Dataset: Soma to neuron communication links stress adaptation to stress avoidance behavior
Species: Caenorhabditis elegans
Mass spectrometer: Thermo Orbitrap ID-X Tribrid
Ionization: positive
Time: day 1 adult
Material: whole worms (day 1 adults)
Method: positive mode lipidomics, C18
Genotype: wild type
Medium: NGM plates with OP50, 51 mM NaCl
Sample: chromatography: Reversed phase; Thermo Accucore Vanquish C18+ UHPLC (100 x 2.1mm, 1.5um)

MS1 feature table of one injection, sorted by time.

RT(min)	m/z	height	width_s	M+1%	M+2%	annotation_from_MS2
19.59	888.7066	7.5e6	6	67	-	C57H94NO6+
19.59	876.7068	4.0e6	11	68	-	TG 53:9, C56H90O6 [M+NH4]+
19.59	764.6761	3.6e6	8	57	16
19.59	904.7955	3.3e6	14	62	-
19.61	724.6444	8.5e6	9	50	11
19.61	914.7222	6.3e6	8	68	28	TG 56:11, C59H92O6 [M+NH4]+
19.61	690.6389	6.2e6	6	53	13	C44H84NO4+
19.61	726.6754	2.7e6	6	52	-
19.66	800.6756	2.7e6	12	55	-	C50H90NO6+
19.69	676.6595	1.7e7	6	47	-	C44H86NO3+
19.69	940.7381	1.6e7	6	69	23	TG 58:12, C61H94O6 [M+NH4]+
19.69	746.7379	9.6e6	6	52	-
19.69	704.6911	6.9e6	6	48	-
19.69	760.7533	4.9e6	6	56	-
19.69	659.6333	2.7e6	5	-	-	C44H83O3+
19.74	762.6598	9.7e6	8	50	-	C47H88NO6+
19.74	892.7957	2.7e6	11	-	-
19.77	902.7221	2.9e7	8	67	22	TG 55:10, C58H92O6 [M+NH4]+
19.77	930.7532	4.0e6	8	65	22	C55H105KNO7+
19.79	966.7538	6.8e6	6	70	-	TG 60:13, C63H96O6 [M+NH4]+
19.79	864.7068	3.4e6	14	53	-	C55H94NO6+
19.79	838.6911	2.7e6	8	59	-	C53H92NO6+
19.82	678.6389	4.9e6	6	52	10
19.84	890.7224	5.3e6	17	63	-
19.84	788.6756	3.9e6	18	55	-	TG 46:4, C49H86O6 [M+NH4]+
19.87	750.6597	2.1e7	8	51	13
19.87	778.6915	5.3e6	6	61	16
19.87	820.7384	2.9e6	8	55	-	C51H98NO6+
19.89	826.6913	4.2e6	8	61	-	TG 49:6, C52H88O6 [M+NH4]+
19.92	916.7379	9.8e6	11	62	-
19.92	918.8113	3.8e6	9	63	-
19.94	852.7067	7.5e6	8	58	-	TG 51:7, C54H90O6 [M+NH4]+
19.97	928.7376	5.5e7	6	65	25
19.97	878.7224	1.4e7	9	63	-
19.97	802.6913	7.5e6	14	52	-	TG 47:4, C50H88O6 [M+NH4]+
19.97	956.7694	5.7e6	6	71	24
19.97	666.6392	4.9e6	6	47	-	C42H84NO4+
19.97	742.6703	4.2e6	6	51	14	C48H88NO4+
19.97	736.7174	3.0e6	6	44	-
20.00	764.6754	2.6e7	8	50	13
20.00	738.6602	7.2e6	8	51	13
20.00	792.7068	5.2e6	8	58	15
20.00	814.6913	4.2e6	20	-	-	TG 48:5, C51H88O6 [M+NH4]+
20.00	834.7541	3.1e6	11	72	-	C52H100NO6+
20.02	692.6545	3.9e7	6	51	12	C44H86NO4+
20.02	762.7328	1.4e7	6	58	17
20.02	720.6861	9.6e6	6	54	13
20.02	675.6280	6.4e6	5	49	-	C44H83O4+
20.02	664.6598	5.9e6	9	45	10
20.02	734.7381	4.9e6	9	51	15
20.02	647.6334	2.8e6	8	46	-
20.05	840.7067	1.2e7	9	61	-	C53H90O6 [M+NH4]+
20.05	776.7483	7.2e6	6	56	17
20.05	906.8110	3.8e6	8	60	19
20.07	942.7538	4.1e7	6	68	26	TG 58:11, C61H96O6 [M+NH4]+
20.07	970.7845	5.4e6	9	62	24
20.07	932.8268	2.7e6	11	70	-
20.10	776.6756	1.7e7	6	55	-	TG 45:3, C48H86O6 [M+NH4]+
20.10	866.7223	1.6e7	9	60	-	TG 52:7, C55H92O6 [M+NH4]+
20.10	916.7379	1.3e7	6	65	-
20.10	846.7539	2.8e6	6	53	-
20.12	678.6752	2.9e7	5	48	13	C44H88NO3+
20.12	904.7379	2.8e7	8	63	-	C58H98NO6+
20.12	748.7533	2.3e7	6	57	16
20.12	762.7690	1.5e7	6	54	16
20.12	892.7381	1.3e7	14	59	-	C57H98NO6+
20.12	706.7069	9.2e6	5	44	-
20.12	661.6489	8.1e6	5	49	12
20.12	718.6703	3.6e6	11	54	-
20.12	968.7695	3.2e6	12	70	-	C63H98O6 [M+NH4]+
20.15	752.6755	1.4e7	8	53	14	C46H90NO6+
20.17	854.7224	1.9e7	9	60	-	TG 51:6, C54H92O6 [M+NH4]+
20.17	828.7070	1.4e7	11	59	-	TG 49:5, C52H90O6 [M+NH4]+
20.20	918.7535	2.0e7	11	72	-
20.20	704.6911	6.9e6	8	50	-	C46H90NO3+
20.20	774.7693	5.3e6	6	53	-
20.20	860.7695	4.3e6	8	56	-	TG 51:3, C54H98O6 [M+NH4]+
20.20	788.7850	3.0e6	6	58	-
20.22	880.7380	4.3e7	12	61	-	TG 53:7, C56H94O6 [M+NH4]+
20.22	790.6912	3.5e7	8	56	-	TG 46:3, C49H88O6 [M+NH4]+
20.22	930.7535	2.2e7	11	67	-	TG 57:10, C60H96O6 [M+NH4]+
20.25	944.7695	1.8e7	8	72	-	TG 58:10, C61H98O6 [M+NH4]+
20.25	816.7070	1.6e7	14	59	-	C51H94NO6+
20.25	740.6760	4.8e6	6	45	-
20.30	778.6912	3.5e7	8	56	-	C48H92NO6+
20.30	842.7224	3.2e7	9	61	-	TG 50:5, C53H92O6 [M+NH4]+
20.30	680.6546	1.9e7	8	51	12	C43H86NO4+
20.30	750.7328	1.4e7	6	53	16
20.30	663.6283	7.6e6	6	54	11
20.30	708.6864	6.6e6	6	49	14
20.30	848.7695	5.3e6	8	60	-
20.30	706.6704	4.2e6	8	46	-	C45H88NO4+
20.33	804.7068	4.2e7	8	55	18	TG 47:3, C50H90O6 [M+NH4]+
20.33	478.3888	3.5e6	79	34	6	C29H52NO4+
20.33	875.7886	3.1e6	12	-	-
20.33	926.8159	2.9e6	20	-	-
20.35	830.7227	2.6e7	14	60	-
20.35	956.7695	2.3e7	6	73	24
20.35	754.6916	4.0e6	6	56	17
20.35	900.8008	3.2e6	17	63	-
20.35	976.8320	2.9e6	8	68	-	C63H110NO6+
20.38	906.7535	6.2e7	8	63	-	TG 55:8, C58H96O6 [M+NH4]+
20.40	694.6701	4.7e7	6	50	13
20.40	792.7068	4.3e7	8	59	16
20.40	856.7381	2.8e7	15	62	-	TG 51:5, C54H94O6 [M+NH4]+
20.40	764.7485	2.8e7	6	54	15
20.40	766.6914	2.2e7	6	51	14	C47H92NO6+
20.40	778.7642	1.7e7	6	54	16
20.40	677.6437	1.4e7	6	49	-	C44H85O4+
20.40	722.7020	1.3e7	6	48	14
20.40	862.7851	5.8e6	20	62	-	C54H104NO6+
20.40	836.7695	3.3e6	8	54	-	C52H102NO6+
20.40	735.6967	3.2e6	6	46	-
20.43	868.7378	8.1e7	6	58	-
20.43	932.7691	2.0e7	9	67	-	TG 57:9, C60H98O6 [M+NH4]+
20.43	720.6861	9.1e6	8	52	-	C46H90NO4+
20.43	692.6910	8.8e6	6	45	-	C45H90NO3+
20.43	762.7692	8.5e6	6	56	12
20.43	938.8160	5.8e6	8	65	-
20.43	675.6645	2.7e6	6	52	-	C45H87O3+
20.45	920.7690	5.0e7	6	64	-	TG 56:8, C59H98O6 [M+NH4]+
20.45	889.8040	5.5e6	14	-	-
20.45	790.7643	3.8e6	6	45	15
20.45	990.8478	2.9e6	12	66	-
20.48	850.7853	8.2e6	8	51	-
20.48	874.7851	5.5e6	8	-	-	C55H104NO6+
20.50	882.7535	8.7e7	6	61	-
20.50	780.7070	3.5e7	6	53	14	TG 45:1, C48H90O6 [M+NH4]+
20.50	946.7851	1.4e7	6	67	-
20.50	958.7852	7.6e6	9	63	-	C62H104NO6+
20.50	952.8323	6.9e6	9	71	-
20.50	706.7067	6.7e6	5	49	-	C46H92NO3+
20.50	776.7850	6.1e6	11	68	23
20.50	966.8476	5.7e6	9	67	-
20.50	914.8162	5.1e6	14	71	-
20.50	790.8006	4.1e6	6	61	18
20.55	818.7226	6.4e7	14	58	-
20.55	894.7535	5.6e7	14	62	-	C57H100NO6+
20.55	844.7380	4.8e7	11	59	-	TG 50:4, C53H94O6 [M+NH4]+
20.55	888.8007	9.0e6	12	-	-	C56H106NO6+
20.55	964.8319	3.9e6	11	68	-
20.58	928.8317	7.5e6	12	67	-
20.61	768.7069	9.8e6	6	57	16
20.61	978.8477	6.5e6	11	64	-
20.63	908.7690	9.1e7	8	66	-
20.63	832.7381	7.1e7	9	59	-	TG 49:3, C52H94O6 [M+NH4]+
20.63	806.7226	7.1e7	11	57	-	C50H92O6 [M+NH4]+
20.63	870.7536	4.6e7	12	66	-	TG 52:5, C55H96O6 [M+NH4]+
20.63	890.8164	1.6e7	11	59	-
20.63	876.8009	1.3e7	12	59	-
20.63	902.8163	9.8e6	18	69	-	C57H108NO6+
20.63	992.8633	5.8e6	9	69	-
20.63	940.8320	4.7e6	18	66	-
20.66	858.7536	6.0e7	11	60	-	TG 51:4, C54H96O6 [M+NH4]+
20.66	934.7847	2.5e7	8	70	-	TG 57:8, C60H100O6 [M+NH4]+
20.66	708.6860	1.0e7	6	51	10
20.66	778.7643	7.7e6	6	51	15
20.66	792.7799	5.7e6	9	44	17
20.66	691.6593	3.6e6	6	38	-
20.66	736.7178	3.1e6	6	51	-
20.68	922.7846	4.6e7	8	67	-
20.68	782.7228	1.3e7	5	58	16	TG 45:0, C48H92O6 [M+NH4]+
20.68	954.8477	6.4e6	11	70	-
20.68	950.8152	4.4e6	8	74	-
20.68	852.8007	2.9e6	11	61	17
20.68	1006.8788	2.7e6	8	58	-
20.71	820.7381	9.1e7	8	55	-
20.71	884.7691	5.8e7	9	62	-	TG 53:5, C56H98O6 [M+NH4]+
20.71	896.7690	5.7e7	8	64	-
20.71	794.7225	5.0e7	6	53	17
20.71	864.8008	9.8e6	6	59	25
20.71	722.7016	6.6e6	5	49	-	C46H92NO4+
20.71	948.8007	5.0e6	12	81	-
20.71	960.8008	4.3e6	8	67	-	C62H106NO6+
20.71	806.7956	2.9e6	5	54	-
20.73	846.7534	1.2e8	11	59	-	TG 50:3, C53H96O6 [M+NH4]+
20.73	916.8317	1.9e7	14	67	-
20.73	968.8632	6.0e6	11	67	-
20.73	980.8632	5.2e6	9	74	-
20.76	910.7846	4.4e7	8	65	-	TG 55:6, C58H100O6 [M+NH4]+
20.76	898.7841	3.5e7	14	65	-	TG 54:5, C57H100O6 [M+NH4]+
20.76	994.8783	3.2e6	9	75	-
20.78	808.7382	9.0e7	6	53	17
20.78	878.8163	1.6e7	9	68	20
20.78	924.7976	1.4e7	15	66	-	TG 56:6, C59H102O6 [M+NH4]+
20.78	892.8319	1.4e7	9	69	18
20.81	930.8474	1.5e7	14	65	-
20.84	872.7691	9.3e7	11	61	-
20.84	822.7538	4.0e7	12	60	16	TG 48:1, C51H96O6 [M+NH4]+
20.84	942.8478	8.5e6	18	76	-	C60H112NO6+
20.86	936.8003	2.0e7	6	65	-	TG 57:7, C60H102O6 [M+NH4]+
20.86	956.8635	9.7e6	11	72	-
20.86	796.7385	8.8e6	6	50	18
20.89	834.7539	1.6e8	8	58	17	TG 49:2, C52H96O6 [M+NH4]+
20.89	886.7847	1.0e8	6	61	-	TG 53:4, C56H100O6 [M+NH4]+
20.89	904.8319	2.2e7	17	67	-
20.89	970.8790	9.5e6	8	62	-
20.91	912.8004	3.1e7	8	64	-	TG 55:5, C58H102O6 [M+NH4]+
20.91	918.8474	2.4e7	9	64	-
20.91	982.8777	3.3e6	17	64	-
